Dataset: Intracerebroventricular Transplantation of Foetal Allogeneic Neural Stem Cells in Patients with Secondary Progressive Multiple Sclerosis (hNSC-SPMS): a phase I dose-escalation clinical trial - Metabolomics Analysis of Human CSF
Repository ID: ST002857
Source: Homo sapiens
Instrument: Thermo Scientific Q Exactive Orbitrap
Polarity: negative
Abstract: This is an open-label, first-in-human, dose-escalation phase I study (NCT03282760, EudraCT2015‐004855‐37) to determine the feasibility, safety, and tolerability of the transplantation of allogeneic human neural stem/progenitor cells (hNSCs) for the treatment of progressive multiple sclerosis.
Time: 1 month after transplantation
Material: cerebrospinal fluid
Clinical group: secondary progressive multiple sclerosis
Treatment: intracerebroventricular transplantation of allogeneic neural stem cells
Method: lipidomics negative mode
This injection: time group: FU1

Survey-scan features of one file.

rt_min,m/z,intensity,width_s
1.23,277.1563,1.6e4,7
1.23,240.1354,1.2e4,5
1.23,134.0712,1.2e4,9
1.23,154.1057,1.1e4,39
1.23,162.0187,9.3e3,6
1.23,176.0919,9.1e3,6
1.24,137.0708,1.0e5,2
1.24,182.1176,1.4e4,12
1.24,169.0861,1.4e4,41
1.24,238.8920,1.2e4,4
1.24,333.1931,1.1e4,4
1.24,158.0352,1.1e4,5
1.24,522.0838,1.1e4,4
1.24,297.1821,1.0e4,3
1.24,746.1369,9.3e3,5
1.24,285.1825,9.3e3,3
1.24,207.1134,6.3e4,63
1.24,151.0867,6.1e4,66
1.24,135.0551,3.0e4,17
1.24,254.1510,1.5e4,4
1.24,298.1769,1.5e4,4
1.24,257.2390,1.3e4,4
1.24,233.1048,9.2e3,3
1.25,146.9649,6.0e4,10
1.25,161.0446,5.4e4,11
1.25,209.0929,2.5e4,61
1.25,174.0011,2.0e4,31
1.25,257.1509,1.9e4,58
1.25,189.9786,1.3e4,11
1.25,235.1093,1.2e4,3
1.25,294.1459,9.5e3,3
1.25,173.1033,8.8e3,6
1.26,150.0662,9.2e4,2
1.26,322.1774,1.8e4,13
1.26,206.1291,1.6e4,16
1.26,160.0507,1.4e4,12
1.26,255.1718,1.4e4,9
1.26,282.1465,1.3e4,3
1.26,221.1040,1.3e4,3
1.26,247.1446,1.2e4,4
1.26,399.0402,1.1e4,4
1.26,201.1244,1.0e4,7
1.26,284.1700,1.0e4,4
1.26,376.9878,9.5e3,3
1.26,197.1173,9.5e3,5
1.26,188.1286,3.0e4,93
1.26,400.9984,1.5e4,3
1.26,217.0985,1.1e4,2
1.27,301.1671,1.4e4,7
1.27,498.0928,1.3e4,4
1.27,179.0703,1.1e4,5
1.27,202.1439,8.1e3,2
1.28,227.0038,1.8e4,4
1.28,344.9987,1.2e4,5
1.28,141.0521,1.2e4,4
1.28,184.0096,1.2e4,4
1.28,272.1411,1.1e4,3
1.28,258.1245,1.1e4,4
1.28,154.1057,9.1e3,3
1.28,425.0397,9.1e3,2
1.28,361.0123,8.1e3,5
1.28,320.0333,1.5e4,4
1.28,301.1444,1.4e4,11
1.29,159.0140,3.0e4,57
1.29,156.1020,1.7e4,30
1.29,149.0598,9.5e3,4
1.29,158.1257,8.5e3,4
1.29,141.0738,7.8e3,4
1.29,497.1673,2.7e4,17
1.29,281.1873,1.4e4,3
1.29,184.1336,1.1e4,8
1.30,271.2283,1.6e4,6
1.30,671.0995,1.1e4,5
1.30,159.1014,7.1e3,3
1.31,239.4438,9.3e4,2
1.31,238.6719,8.2e4,2
1.31,283.0491,1.4e4,2
1.31,335.9752,1.2e4,3
1.32,595.1212,2.3e4,8
1.32,202.9029,2.0e4,57
1.32,288.1817,1.7e4,5
1.32,138.0661,1.4e4,10
1.32,158.0351,1.3e4,8
1.32,202.0288,6.5e4,5
1.32,264.9517,2.2e4,12
1.32,306.1822,1.7e4,11
1.32,184.1082,1.4e4,12
1.32,151.0601,1.2e4,7
1.32,160.0870,7.3e3,3
1.33,146.9648,7.4e4,2
1.33,167.0817,5.9e4,2
1.33,157.0347,3.6e4,46
1.33,185.0924,2.4e4,16
1.33,219.0075,2.0e4,18
1.33,213.1247,1.4e4,2
1.33,136.0392,6.9e3,3
1.33,187.0091,8.9e4,90
1.33,447.1342,5.2e4,6
1.33,284.1619,2.7e4,32
1.33,265.1558,2.4e4,17
1.33,391.2858,1.9e4,3
1.33,160.9345,1.6e4,26
1.33,182.1008,1.5e4,6
1.33,327.1929,1.4e4,13
1.33,145.0508,1.2e4,9
1.33,194.1297,1.1e4,4
1.34,143.0451,6.7e4,3
1.34,148.0757,4.8e4,16
1.34,197.1291,4.8e4,97
1.34,185.1176,3.7e4,107
1.34,177.1025,3.6e4,75
1.34,158.0813,2.6e4,61
1.34,403.0533,1.8e4,4
1.34,223.1002,1.4e4,5
1.34,133.0759,1.2e4,3
1.34,166.0493,7.1e3,4
1.35,140.0705,7.9e4,4
1.35,209.0670,1.7e4,6
1.35,173.0921,1.1e4,4
1.35,162.0186,9.8e3,5
1.35,150.0662,9.7e4,3
1.35,375.0245,3.0e4,6
1.35,223.1329,2.8e4,7
1.35,150.0550,2.1e4,58
1.35,128.0704,1.3e4,7
1.35,372.0659,1.2e4,7
1.35,183.1021,1.1e4,3
1.36,222.9335,6.4e4,7
1.36,162.8924,5.1e4,16
1.36,238.6778,4.9e4,3
1.36,255.0548,3.5e4,9
1.36,172.1414,1.2e4,4
1.36,142.0399,1.1e4,4
1.37,221.1292,4.7e4,122
1.37,161.0710,3.6e4,10
1.37,220.9956,3.2e4,47
1.37,267.1715,2.7e4,12
1.37,308.1618,2.4e4,8
1.37,235.1201,2.2e4,4
1.37,233.1293,2.0e4,18
1.37,270.1466,1.7e4,6
1.37,294.1825,1.6e4,14
1.37,154.9461,1.6e4,4
1.37,178.0612,1.2e4,7
1.37,187.0974,1.2e4,7
1.38,137.0708,9.5e4,3
1.38,238.6722,9.5e4,4
1.38,223.6772,5.4e4,7
1.38,377.0581,4.3e4,6
1.38,197.0927,3.8e4,77
1.38,224.6714,3.1e4,7
1.38,242.2209,2.8e4,9
1.38,280.1665,2.6e4,5
1.38,242.1396,1.9e4,10
1.38,140.0818,1.9e4,5
1.38,244.9979,1.7e4,2
1.38,175.0614,1.4e4,6
1.38,167.1179,1.3e4,10
1.38,179.0702,1.1e4,5
1.38,130.0649,7.2e3,4
1.38,223.3796,1.1e5,3
1.38,226.9868,7.2e4,7
1.38,143.0451,6.9e4,3
1.38,170.0926,1.6e4,9
1.38,168.0018,1.5e4,22
1.38,462.1397,1.3e4,4
1.38,189.1239,1.3e4,10
1.38,177.9675,1.2e4,6
1.38,161.0821,1.1e4,3
1.38,175.1333,1.1e4,10
1.38,360.0166,1.1e4,3
1.38,173.1032,8.6e3,3
1.39,237.0434,1.9e4,4
1.39,266.1508,1.8e4,5
1.39,146.0812,1.7e4,6
1.39,281.1512,1.7e4,5
1.39,447.0821,1.6e4,11
1.39,353.0137,1.3e4,4
1.40,201.0615,2.9e4,16
1.40,300.0440,2.7e4,11
1.40,399.0403,2.1e4,5
1.40,498.0932,1.6e4,2
1.40,185.0818,1.2e4,3
1.40,200.1282,1.2e4,3
1.40,146.0235,1.0e4,9
1.40,141.0525,8.5e3,6
1.40,168.0657,2.6e4,61
1.40,263.1517,2.3e4,5
1.40,316.0574,2.0e4,2
1.40,310.1776,1.6e4,2
1.40,194.9815,1.4e4,3
1.41,212.1403,1.9e4,2
1.41,179.9043,1.1e4,2
1.42,153.1022,8.9e4,6
1.42,140.0705,7.8e4,8
1.42,248.0793,5.2e4,18
1.42,351.0344,1.9e4,2
1.42,200.1731,1.7e4,5
1.42,178.0867,1.5e4,5
1.42,173.1176,1.5e4,17
1.42,154.0610,1.1e4,9
1.42,176.0918,9.8e3,3
1.42,161.0446,5.4e4,55
1.42,255.1964,3.1e4,51
1.42,253.2171,2.9e4,59
1.42,191.1074,1.3e4,4
1.43,143.0451,6.6e4,4
1.43,745.1392,2.5e4,8
1.43,149.0598,1.0e4,4
1.44,459.2029,3.6e4,2
1.44,583.2565,2.8e4,6
1.45,153.1022,9.9e4,5
1.45,381.0712,7.5e4,5
1.45,214.1444,3.4e4,10
1.45,194.0814,2.6e4,9
1.45,129.0544,2.1e4,2
1.45,206.9961,7.4e4,6
1.45,395.2439,3.9e4,5
1.45,204.0259,3.9e4,29
1.45,344.0387,2.8e4,6
1.45,345.0345,2.5e4,19
1.46,261.0418,1.1e5,5
1.46,283.0857,1.1e5,7
1.46,335.5702,1.0e5,6
1.46,150.9876,6.1e4,4
1.46,250.1559,4.1e4,14
1.46,189.1022,2.2e4,10
1.47,184.0972,3.6e4,27
1.47,430.6859,3.3e4,6
1.47,235.9790,3.3e4,4
1.47,165.1023,3.1e4,4
1.47,222.3177,3.0e4,7
1.47,225.7568,2.9e4,7
1.48,146.9648,7.1e4,9
1.48,221.0485,6.8e4,6
1.48,238.6778,6.4e4,5
1.48,403.0530,3.3e4,5
1.48,152.0707,3.2e4,108
1.48,316.0574,3.1e4,4
1.48,192.9806,2.6e4,8
1.48,343.0372,6.9e4,75
1.48,242.0385,6.6e4,5
1.48,355.9986,5.0e4,6
1.48,196.0972,2.5e4,20
1.48,131.0602,2.1e4,12
1.48,129.0908,1.6e4,4
1.48,145.0759,1.5e4,23
1.48,155.0701,1.5e4,5
1.49,241.1809,4.0e4,27
1.49,166.9928,1.8e4,30
1.50,243.0355,5.2e4,8
1.50,189.0065,1.7e4,19
1.50,171.0191,1.5e4,30
1.50,163.0866,7.6e4,4
1.50,202.0288,7.4e4,7
1.50,168.1021,3.8e4,32
1.50,185.0924,2.7e4,3
1.50,194.1178,2.0e4,19
1.50,160.9344,2.0e4,5
1.50,173.1176,1.6e4,4
1.51,150.0662,9.7e4,9
1.51,140.0705,9.0e4,2
1.51,236.9919,8.7e4,86
1.51,190.0978,7.6e4,22
1.51,143.0452,6.7e4,32
1.51,169.0974,6.4e4,57
1.51,211.1085,6.4e4,110
1.51,248.1406,6.2e4,81
1.51,203.0289,5.8e4,71
1.51,234.1247,4.9e4,13
1.51,139.0865,4.7e4,19
1.51,224.1403,4.5e4,32
1.51,208.1084,3.9e4,22
1.51,225.1241,3.7e4,32
1.51,194.0927,3.2e4,3
1.51,219.1134,3.1e4,16
1.51,203.0929,3.0e4,10
1.51,170.0814,3.0e4,24
1.51,191.0931,3.0e4,3
1.51,198.1240,2.3e4,11
1.51,183.0767,2.0e4,29
1.51,146.0713,1.8e4,27
1.51,158.8921,1.7e4,8
1.51,168.0187,1.6e4,2
1.51,142.0862,1.6e4,11
1.51,178.0866,1.4e4,10
1.52,149.0710,6.8e4,29
1.52,235.1447,2.4e4,13
1.52,255.1716,2.2e4,3
1.52,126.0548,1.3e4,27
1.52,177.9674,1.3e4,27
1.52,142.0497,1.2e4,7
1.52,131.0351,1.1e4,2
1.52,218.0061,9.9e4,116
1.52,248.0795,2.4e4,3
1.52,179.1179,1.4e4,5
1.52,188.0094,1.3e4,4
1.52,162.0186,9.5e3,8
1.53,236.9771,3.4e4,24
1.53,219.1247,2.4e4,5
1.53,177.0662,2.3e4,5
1.53,238.9689,2.3e4,41
1.53,183.1022,1.6e4,5
1.53,179.0930,1.4e4,28
1.53,168.1134,1.4e4,9
1.53,134.0599,1.3e4,21
1.53,159.0554,1.1e4,11
1.53,158.0351,9.3e3,3
1.54,223.3794,9.5e4,2
1.54,205.1087,2.8e4,12
1.54,154.0975,2.0e4,36
1.54,287.1517,1.6e4,20
1.54,174.0011,1.5e4,28
1.54,671.0989,1.5e4,2
1.54,143.0814,1.3e4,9
1.54,134.0347,1.2e4,4
1.54,191.1182,1.1e4,11
1.55,163.0868,5.9e4,46
1.55,429.3006,3.7e4,4
1.55,220.1091,2.7e4,37
1.55,235.1200,2.3e4,5
1.55,241.1557,2.0e4,35
1.55,153.1023,8.1e4,43
1.55,260.1408,2.0e4,27
1.55,180.0770,1.9e4,13
1.55,166.0612,1.2e4,11
1.55,497.1673,1.1e4,4
1.55,176.9800,1.1e4,3
1.56,142.0191,1.3e4,31
1.56,571.1112,9.9e3,8
1.56,282.1465,9.7e3,8
1.56,197.1174,8.6e3,4
1.57,222.6837,8.4e4,2
1.57,157.0347,4.5e4,57
1.57,224.3794,2.5e4,3
1.57,246.1249,2.2e4,7
1.57,361.0447,2.1e4,4
1.57,245.1508,1.9e4,19
1.57,206.1292,1.5e4,9
1.57,249.1354,1.4e4,22
1.57,264.1717,1.2e4,11
1.57,282.1826,1.0e4,10
1.57,151.0695,7.6e3,5
1.57,158.0812,2.2e4,42
1.57,212.1035,2.2e4,43
1.57,289.1669,1.4e4,10
1.57,129.0544,1.1e4,8
1.57,226.1559,1.0e4,6
1.57,270.1544,9.4e3,5
1.57,191.1072,7.8e3,2
1.58,228.9658,1.1e4,8
1.59,150.0663,7.6e4,43
1.59,226.0066,5.1e4,7
1.59,213.1240,1.8e4,29
1.59,236.1042,1.4e4,24
1.59,247.1447,1.1e4,4
1.59,230.1301,9.6e3,3
1.59,285.0267,9.4e3,5
1.59,245.1404,8.5e3,3
1.60,227.0038,3.6e4,20
1.61,222.9344,1.6e4,12
1.61,218.0933,1.1e4,7
1.61,169.0861,1.0e4,10
1.61,270.2522,8.5e3,6
1.61,191.1283,8.3e3,4
1.61,173.0923,8.2e3,3
1.61,233.1545,8.3e3,3
1.62,201.0614,2.7e4,43
1.62,315.1923,1.0e4,4
1.62,400.9987,9.2e3,5
1.62,208.0972,8.3e3,3
1.62,271.1663,7.6e3,4
1.62,258.1356,7.0e3,4
1.63,257.1509,1.8e4,18
1.63,252.1352,1.3e4,26
1.63,305.0231,1.2e4,4
1.63,160.0969,9.7e3,10
1.64,259.1192,2.1e4,4
1.64,416.0195,1.0e4,4
1.64,173.0813,7.9e3,4
1.64,307.1918,2.5e4,4
1.64,223.0817,1.9e4,33
1.64,374.9922,1.3e4,26
1.64,377.9855,1.1e4,8
1.64,240.1607,1.1e4,6
1.64,143.9903,8.9e3,6
1.65,149.0597,9.2e3,2
1.66,345.0686,1.3e4,3
1.66,167.1180,1.1e4,5
1.66,671.1001,9.2e3,4
1.66,231.1135,9.1e3,7
1.67,391.2857,2.0e4,5
1.67,243.1351,1.1e4,6
1.67,264.1819,9.3e3,3
1.67,313.6594,4.3e4,2
1.67,297.5836,3.7e4,2
1.67,231.1346,2.0e4,27
1.67,274.1566,1.3e4,19
1.67,292.1671,8.6e3,4
1.68,238.6760,3.0e4,3
